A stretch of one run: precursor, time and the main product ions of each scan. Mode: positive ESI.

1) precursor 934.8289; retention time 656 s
≤ 4 %:
573.473,682.360
4–15 %:
284.268,659.358,681.327,681.349,681.372
15–50 %:
283.264,312.300
> 50 %:
311.295

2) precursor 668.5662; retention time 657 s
≤ 4 %:
442.373
4–15 %:
284.263,311.355,312.295,312.308
15–50 %:
311.281
> 50 %:
283.263,311.296

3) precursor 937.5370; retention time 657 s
15–50 %:
312.296,313.299,659.407,681.378,682.341,682.372,775.540
> 50 %:
312.304,659.374,681.340

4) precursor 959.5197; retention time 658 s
4–15 %:
311.288,311.308,430.416,794.133
15–50 %:
309.278,682.336,682.373,683.376
> 50 %:
681.348,681.378

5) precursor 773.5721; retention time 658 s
4–15 %:
495.274
15–50 %:
489.356,489.375,490.347,519.273,521.296,521.331,523.320
> 50 %:
495.300,519.297

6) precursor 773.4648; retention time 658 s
4–15 %:
467.369,519.328,579.530
15–50 %:
489.348,489.367,519.283,520.299,521.306
> 50 %:
495.298,519.305

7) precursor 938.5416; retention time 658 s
15–50 %:
313.289,497.313,519.243,519.311,659.331,659.365,659.380,775.536,872.731
> 50 %:
681.355

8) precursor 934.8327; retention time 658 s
4–15 %:
284.264,312.298,659.361,681.344
15–50 %:
283.264
> 50 %:
311.296

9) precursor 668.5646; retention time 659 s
≤ 4 %:
313.296
4–15 %:
283.278,284.253,284.269,312.301
> 50 %:
283.263,311.295

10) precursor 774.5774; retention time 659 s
4–15 %:
195.100,311.262
15–50 %:
489.361,495.315,517.404,519.321,520.301
> 50 %:
495.294,519.292,521.311

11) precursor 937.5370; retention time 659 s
15–50 %:
311.302,659.350,659.378,659.407,681.328,681.383,681.409,682.322
> 50 %:
312.299,681.348

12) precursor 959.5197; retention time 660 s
4–15 %:
309.290,311.281,659.373,682.325,683.360,684.347,798.538
15–50 %:
311.299,682.363
> 50 %:
681.353

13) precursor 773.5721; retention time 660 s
4–15 %:
490.361,521.301
15–50 %:
495.316,496.297,519.329,520.290,520.314,521.317
> 50 %:
495.287,519.292

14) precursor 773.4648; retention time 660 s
4–15 %:
496.307,521.324,522.317,522.339
15–50 %:
489.357,517.393,520.306,521.297
> 50 %:
495.291,519.290

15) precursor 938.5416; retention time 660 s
15–50 %:
311.294,405.147,552.221,603.238,604.432,660.370,682.397
> 50 %:
659.360,681.355,682.357

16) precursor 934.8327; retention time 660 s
4–15 %:
283.253,284.268,659.388,681.355,681.385,682.346
15–50 %:
283.267,311.308,312.296
> 50 %:
311.295

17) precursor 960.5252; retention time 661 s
4–15 %:
311.297,347.082,347.109,521.396,682.385,683.366,683.397
15–50 %:
309.279,682.360
> 50 %:
681.353

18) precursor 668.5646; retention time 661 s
4–15 %:
284.275,285.273,312.293
15–50 %:
284.263
> 50 %:
283.264,311.299,668.560

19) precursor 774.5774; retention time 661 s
4–15 %:
237.233,489.342,496.282,520.304,521.287,602.535
15–50 %:
489.365,496.299
> 50 %:
495.302,519.296

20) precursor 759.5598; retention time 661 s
15–50 %:
345.181,404.931,419.358,471.311,475.330,500.501,519.459,640.682,655.563
> 50 %:
629.549

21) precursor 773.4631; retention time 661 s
4–15 %:
195.098,335.249,489.349,496.291,496.309,496.340,601.503
15–50 %:
520.303
> 50 %:
495.294,519.293

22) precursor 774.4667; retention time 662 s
4–15 %:
335.260,496.304,517.390,520.285,521.310
15–50 %:
489.357,520.307
> 50 %:
495.297,519.289,519.311

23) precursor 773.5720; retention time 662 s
4–15 %:
195.098,496.318,517.390,520.280
15–50 %:
495.298,496.295,519.312,520.313
> 50 %:
489.362,519.292

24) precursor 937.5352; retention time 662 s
15–50 %:
312.304,520.304,659.382,660.381
> 50 %:
311.295,659.361,681.337,681.357,681.379,682.348

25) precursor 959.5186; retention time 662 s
4–15 %:
405.140,681.398,797.554
15–50 %:
311.292,311.308,519.282,682.358,682.385,799.555
> 50 %:
681.346

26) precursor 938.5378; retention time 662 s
15–50 %:
283.245,345.239,347.099,403.128,659.347,683.357
> 50 %:
660.370,681.337,681.367,682.344

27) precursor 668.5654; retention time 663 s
≤ 4 %:
426.447,496.207
4–15 %:
284.259,284.273,312.291,312.305
> 50 %:
283.264,311.296

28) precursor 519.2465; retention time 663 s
15–50 %:
245.025,353.129,447.451
> 50 %:
246.038,305.258,319.239,358.260,382.125,481.456,486.357

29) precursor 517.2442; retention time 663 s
15–50 %:
296.764,475.318
> 50 %:
244.030,245.047,247.042,312.100,407.918,421.097,475.353,477.441

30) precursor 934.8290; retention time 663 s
4–15 %:
284.266,312.294,659.360,659.390,681.329,681.356,741.558,775.561
> 50 %:
283.263,311.294

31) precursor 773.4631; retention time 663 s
4–15 %:
491.258,495.272,495.320,521.305
15–50 %:
489.351,495.301,520.299,520.321,523.326
> 50 %:
519.296

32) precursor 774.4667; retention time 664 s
15–50 %:
336.263,489.350,489.369,517.387,523.341,524.349
> 50 %:
495.298,519.289,519.307,520.307

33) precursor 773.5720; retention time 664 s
4–15 %:
491.278,492.270,517.374,521.311,524.345,559.443
15–50 %:
489.354,495.296,523.328
> 50 %:
519.301

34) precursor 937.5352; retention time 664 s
4–15 %:
659.315
15–50 %:
283.268,311.293,312.309,313.302,681.359,682.346,775.541
> 50 %:
312.292,681.340

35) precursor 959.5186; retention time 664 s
15–50 %:
311.300,463.300,519.295,519.333,682.335,683.344,957.702
> 50 %:
681.325,681.360,682.357

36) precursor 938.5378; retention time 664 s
15–50 %:
267.083,283.259,314.313,520.364,526.903,681.386,775.537,903.630
> 50 %:
659.360,681.359

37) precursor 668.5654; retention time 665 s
≤ 4 %:
312.316,385.399,651.541
4–15 %:
283.278,284.259,312.296
15–50 %:
668.557
> 50 %:
283.264,311.295

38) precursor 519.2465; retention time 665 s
15–50 %:
177.983,185.161,246.053,317.271,441.331
> 50 %:
177.975,246.021,246.038,314.104,340.030

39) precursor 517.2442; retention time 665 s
15–50 %:
238.146,406.013,511.534
> 50 %:
214.837,244.040,246.037,341.202,404.199,407.775,429.299

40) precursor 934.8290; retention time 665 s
4–15 %:
284.274,313.294,446.915,555.246,659.347,681.316
15–50 %:
283.263,312.297,681.355
> 50 %:
311.296

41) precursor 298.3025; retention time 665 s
15–50 %:
195.128,271.164,271.192,298.301
> 50 %:
239.237,241.051,262.170,270.284

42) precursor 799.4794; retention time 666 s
≤ 4 %:
335.254,337.266,523.322
4–15 %:
520.283,521.353
15–50 %:
520.306,521.325,522.311
> 50 %:
519.295,521.307

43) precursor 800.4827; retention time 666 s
≤ 4 %:
261.225,337.273
4–15 %:
335.259,519.319,523.319
15–50 %:
520.302,522.314
> 50 %:
519.294,521.309

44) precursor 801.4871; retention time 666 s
4–15 %:
521.348,522.265,523.311,523.329
15–50 %:
519.293,521.302,521.326,522.288
> 50 %:
520.301,522.322

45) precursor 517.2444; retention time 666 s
15–50 %:
194.125,217.187,293.161,323.193,343.110
> 50 %:
244.039,244.053,246.040,314.095,389.277

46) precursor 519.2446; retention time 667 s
4–15 %:
395.200,481.272
15–50 %:
206.113,247.033,247.052,314.104,449.311,455.544,467.242
> 50 %:
246.036

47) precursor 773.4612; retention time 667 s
4–15 %:
151.144,467.373,517.364
15–50 %:
491.260,495.298,517.390,523.330,579.540,601.531
> 50 %:
489.355

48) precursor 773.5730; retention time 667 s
4–15 %:
517.379,580.557,601.561
15–50 %:
195.102,517.365,519.278,519.300,523.320,524.318
> 50 %:
489.362

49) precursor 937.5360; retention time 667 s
15–50 %:
283.269,284.270,311.309,313.304,681.323,832.427
> 50 %:
311.291,312.299,659.358,682.346

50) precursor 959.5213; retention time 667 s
4–15 %:
309.278,312.318,563.389,800.506
15–50 %:
311.308,519.320,682.312
> 50 %:
311.296,681.339,682.356

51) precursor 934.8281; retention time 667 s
4–15 %:
284.268,312.315,547.390,659.342,659.373,681.357
15–50 %:
312.298
> 50 %:
283.266,311.289,311.303

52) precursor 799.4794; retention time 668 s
4–15 %:
519.328,520.284,520.313,523.311
15–50 %:
519.278,521.325,522.303,522.331
> 50 %:
519.301,521.301

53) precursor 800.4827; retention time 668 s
4–15 %:
243.080,335.289,510.233,520.282,522.331
15–50 %:
520.309,521.333,522.315
> 50 %:
519.294,521.311

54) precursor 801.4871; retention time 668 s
15–50 %:
337.238,520.273,520.347,523.306,726.139,766.643,799.703
> 50 %:
520.315,521.306,522.322

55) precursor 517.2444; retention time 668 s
15–50 %:
314.096,380.065,471.369,491.102,498.885,507.387,513.293
> 50 %:
244.042,244.053,246.038

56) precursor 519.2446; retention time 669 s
15–50 %:
326.383,364.189,485.360
> 50 %:
224.131,244.046,246.028,246.037,247.029,306.083,306.168

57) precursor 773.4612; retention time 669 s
15–50 %:
267.283,489.333,490.349,517.385,518.392,579.550,616.547
> 50 %:
195.104,489.362,601.519

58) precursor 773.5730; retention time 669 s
15–50 %:
489.343,495.288,495.418,517.373,547.333,601.509,615.548,704.667
> 50 %:
195.102,489.364

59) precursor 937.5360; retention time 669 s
15–50 %:
311.299,312.288,660.369,682.348,775.548
> 50 %:
312.299,659.382,681.348,681.385,682.375

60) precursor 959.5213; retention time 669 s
4–15 %:
311.283,519.312,520.302,683.351,797.538,926.434
15–50 %:
311.297,681.316,682.350
> 50 %:
681.351

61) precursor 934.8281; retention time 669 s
≤ 4 %:
659.341
4–15 %:
283.252,284.265,681.351
15–50 %:
283.268,312.298
> 50 %:
311.294

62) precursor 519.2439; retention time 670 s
15–50 %:
247.042,330.879,334.730,337.068,363.185,367.280,383.180,416.839,439.420
> 50 %:
246.039

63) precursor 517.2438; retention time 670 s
15–50 %:
253.174,422.996,440.898,445.296
> 50 %:
244.029,244.050,246.038,312.109,485.369,515.600

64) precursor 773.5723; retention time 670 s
15–50 %:
181.082,195.098,489.374,517.375,517.397,518.399,601.506,690.546
> 50 %:
489.355,601.529

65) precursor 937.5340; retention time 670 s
15–50 %:
283.258,284.268,313.295,477.750,681.339,682.375,683.370,776.531
> 50 %:
311.295,681.352

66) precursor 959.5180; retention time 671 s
15–50 %:
309.283,311.295,519.291,682.341,682.362,797.428,797.524,798.520
> 50 %:
681.327,681.375

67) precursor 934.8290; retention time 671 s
≤ 4 %:
311.318
4–15 %:
283.272,284.270,312.288,312.304,659.365
15–50 %:
681.359
> 50 %:
283.260,311.295

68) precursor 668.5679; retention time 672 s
4–15 %:
284.256,310.286,488.297,632.504
15–50 %:
284.273,311.280,312.298,668.571
> 50 %:
283.264,311.298

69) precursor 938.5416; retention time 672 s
4–15 %:
519.305,593.569,643.218,776.523
15–50 %:
347.107,659.346,659.375,682.434,775.543
> 50 %:
681.346

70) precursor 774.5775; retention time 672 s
15–50 %:
489.345,490.373,517.291,518.394,590.315,601.534
> 50 %:
195.100,461.352,489.363,517.389

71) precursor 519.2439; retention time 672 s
15–50 %:
321.134,365.989,392.224
> 50 %:
177.970,246.041,367.262,367.293,385.173,411.707,477.220

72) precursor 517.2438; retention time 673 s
15–50 %:
246.042,387.407,401.273,485.358,485.402
> 50 %:
244.037,244.047,324.909,350.240,424.278

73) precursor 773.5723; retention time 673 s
15–50 %:
467.367,475.353,489.350,489.382,495.405,517.377,517.394,580.540
> 50 %:
195.101,489.366

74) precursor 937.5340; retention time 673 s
15–50 %:
284.268,311.300,312.298,347.099,659.349,659.371,682.351,740.528
> 50 %:
283.267,681.342

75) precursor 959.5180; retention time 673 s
4–15 %:
310.277,519.297,568.803,643.650
15–50 %:
309.287,311.297,682.375,797.532
> 50 %:
681.328,681.364

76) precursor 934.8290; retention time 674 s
4–15 %:
681.358
15–50 %:
283.266,312.301
> 50 %:
311.296

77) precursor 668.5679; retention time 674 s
≤ 4 %:
355.357
4–15 %:
284.264,312.304,313.303,323.117,464.307
15–50 %:
312.287,668.562
> 50 %:
283.263,311.294

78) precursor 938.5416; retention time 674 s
4–15 %:
511.999
15–50 %:
311.297,421.305,519.302,581.208,660.358,681.383,682.345,775.532
> 50 %:
681.353

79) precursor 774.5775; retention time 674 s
15–50 %:
277.153,498.339,517.399,579.552,601.532
> 50 %:
195.106,489.349,489.374,490.365,579.531

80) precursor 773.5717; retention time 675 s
15–50 %:
467.382,491.368,495.407,601.535
> 50 %:
195.104,489.354,489.373,490.363,517.374,517.398

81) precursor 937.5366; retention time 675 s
15–50 %:
283.258,284.271,311.282,519.287,650.845,681.332
> 50 %:
311.295,312.296,659.359,681.365

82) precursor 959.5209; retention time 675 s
15–50 %:
309.277,311.294,519.305,682.283,682.349,683.382,797.516,797.556,959.535
> 50 %:
681.352

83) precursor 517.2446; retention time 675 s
15–50 %:
175.985,177.982,203.146,264.262,448.251,461.237
> 50 %:
246.035,247.043,448.365,500.415

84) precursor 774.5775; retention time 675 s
15–50 %:
195.103,490.344,490.362,490.397,495.417,517.281,517.372,517.408,601.522
> 50 %:
489.353

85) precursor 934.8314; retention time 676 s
4–15 %:
284.267,312.299,681.345
15–50 %:
283.264
> 50 %:
311.296

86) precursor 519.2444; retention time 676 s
15–50 %:
365.290,379.241,435.142,477.359,481.301,512.369,519.237
> 50 %:
246.029,246.043,387.144

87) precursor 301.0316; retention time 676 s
> 50 %:
183.120,185.111,186.131,214.018

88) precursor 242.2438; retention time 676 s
> 50 %:
162.946,174.006,200.954,203.974,224.955,225.164

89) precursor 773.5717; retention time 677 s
15–50 %:
195.097,196.110,489.369,490.369,495.310,517.378,517.411,545.434,604.004
> 50 %:
489.354

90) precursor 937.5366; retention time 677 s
15–50 %:
283.270,519.301,659.363,660.391,681.308,681.391
> 50 %:
311.292,312.302,681.345,682.366

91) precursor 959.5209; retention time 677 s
4–15 %:
405.105,683.309,797.534
15–50 %:
309.276,310.276,311.294,663.489,681.382,682.343
> 50 %:
681.344

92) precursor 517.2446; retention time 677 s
> 50 %:
244.049,246.044,342.288,386.991,442.385,443.071,444.386,447.541,471.341,474.951

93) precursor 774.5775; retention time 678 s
15–50 %:
195.103,467.368,467.383,517.385,518.422,533.467,547.370,774.569
> 50 %:
489.357,490.365

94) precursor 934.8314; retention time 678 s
≤ 4 %:
519.343,660.386
4–15 %:
283.256,284.266,312.303,659.358,681.350
15–50 %:
283.268,311.308
> 50 %:
311.294

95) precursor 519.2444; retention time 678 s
15–50 %:
244.038,269.159,314.109,314.815,315.105,335.227,420.314,472.358,485.393
> 50 %:
385.182

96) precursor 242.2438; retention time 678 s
> 50 %:
164.915,201.047,203.004

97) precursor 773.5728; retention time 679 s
15–50 %:
195.100,467.380,490.360,503.369,517.404,531.860,601.550
> 50 %:
489.356,517.383,580.557

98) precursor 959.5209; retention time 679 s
15–50 %:
309.274,311.286,311.301,469.664,519.286,681.378,682.337,682.358,797.505
> 50 %:
681.351

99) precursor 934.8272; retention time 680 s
≤ 4 %:
235.096,681.355
4–15 %:
284.269,312.291,312.302,659.364,681.336
15–50 %:
283.263
> 50 %:
311.297

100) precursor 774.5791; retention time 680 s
4–15 %:
195.092,426.343,517.391,601.519,705.595
15–50 %:
195.100,468.377,517.415,577.494
> 50 %:
489.363

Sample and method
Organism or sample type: Zostera marina
Study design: Eelgrass (Zostera marina) leaf surface and whole tissue metabolites were compared across extraction methods by LC-MS/MS to understand chemical defence against epiphytic yeasts. Surface extracts were obtained by C18 adsorption or isopropanol dipping, and whole leaf extracts by methanol extraction before and after surface removal.
Material: leaf
Extract: whole leaf, methanol ASE
Method: UPLC-QTOF DDA MS/MS, 1 uL injection
Project: Zostera 171106 CDWpeak 150-1200mz
